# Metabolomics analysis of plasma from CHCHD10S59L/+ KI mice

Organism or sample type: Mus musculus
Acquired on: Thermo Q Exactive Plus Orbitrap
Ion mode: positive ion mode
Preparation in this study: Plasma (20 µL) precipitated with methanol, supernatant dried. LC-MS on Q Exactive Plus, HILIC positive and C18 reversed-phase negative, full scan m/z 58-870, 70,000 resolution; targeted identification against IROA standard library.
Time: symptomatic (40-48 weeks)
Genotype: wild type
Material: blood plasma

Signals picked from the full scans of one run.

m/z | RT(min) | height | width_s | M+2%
324.193 | 9.08 | 2.3e6 | 7 | -
154.050 | 9.08 | 1.1e6 | 5 | -
205.119 | 9.08 | 7.9e5 | 6 | -
166.087 | 9.09 | 1.7e6 | 9 | -
133.069 | 9.09 | 2.8e6 | 7 | -
247.058 | 9.10 | 2.9e6 | 5 | -
98.985 | 9.10 | 1.1e6 | 5 | -
88.076 | 9.11 | 1.4e6 | 11 | -
269.040 | 9.11 | 8.9e5 | 5 | -
256.131 | 9.12 | 7.9e5 | 6 | -
333.157 | 9.13 | 1.0e6 | 5 | -
148.134 | 9.13 | 1.3e6 | 9 | -
276.120 | 9.14 | 3.1e6 | 6 | -
130.050 | 9.14 | 9.5e5 | 9 | -
74.097 | 9.14 | 9.3e5 | 20 | -
262.166 | 9.14 | 5.5e5 | 7 | -
61.041 | 9.15 | 8.6e5 | 4 | -
319.151 | 9.16 | 7.3e5 | 1 | -
300.193 | 9.16 | 5.4e5 | 8 | -
178.071 | 9.16 | 9.7e5 | 5 | -
119.090 | 9.17 | 3.2e6 | 7 | -
130.050 | 9.17 | 1.4e6 | 2 | -
84.045 | 9.18 | 8.5e5 | 7 | -
230.096 | 9.20 | 1.5e6 | 5 | -
84.082 | 9.20 | 1.4e6 | 6 | -
203.103 | 9.22 | 3.8e6 | 8 | -
596.357 | 9.22 | 2.5e6 | 6 | 7
98.097 | 9.23 | 9.1e5 | 6 | -
246.084 | 9.23 | 7.6e5 | 5 | -
184.061 | 9.23 | 5.1e5 | 8 | -
219.098 | 9.23 | 3.6e6 | 8 | -
104.071 | 9.23 | 1.3e6 | 5 | -
202.071 | 9.23 | 5.8e5 | 8 | -
344.230 | 9.25 | 3.4e6 | 6 | 28
301.151 | 9.25 | 1.6e6 | 6 | -
187.108 | 9.25 | 9.5e5 | 8 | -
124.040 | 9.25 | 5.3e5 | 8 | -
88.076 | 9.25 | 1.3e6 | 8 | -
269.114 | 9.25 | 1.0e6 | 6 | -
192.025 | 9.26 | 6.7e5 | 4 | -
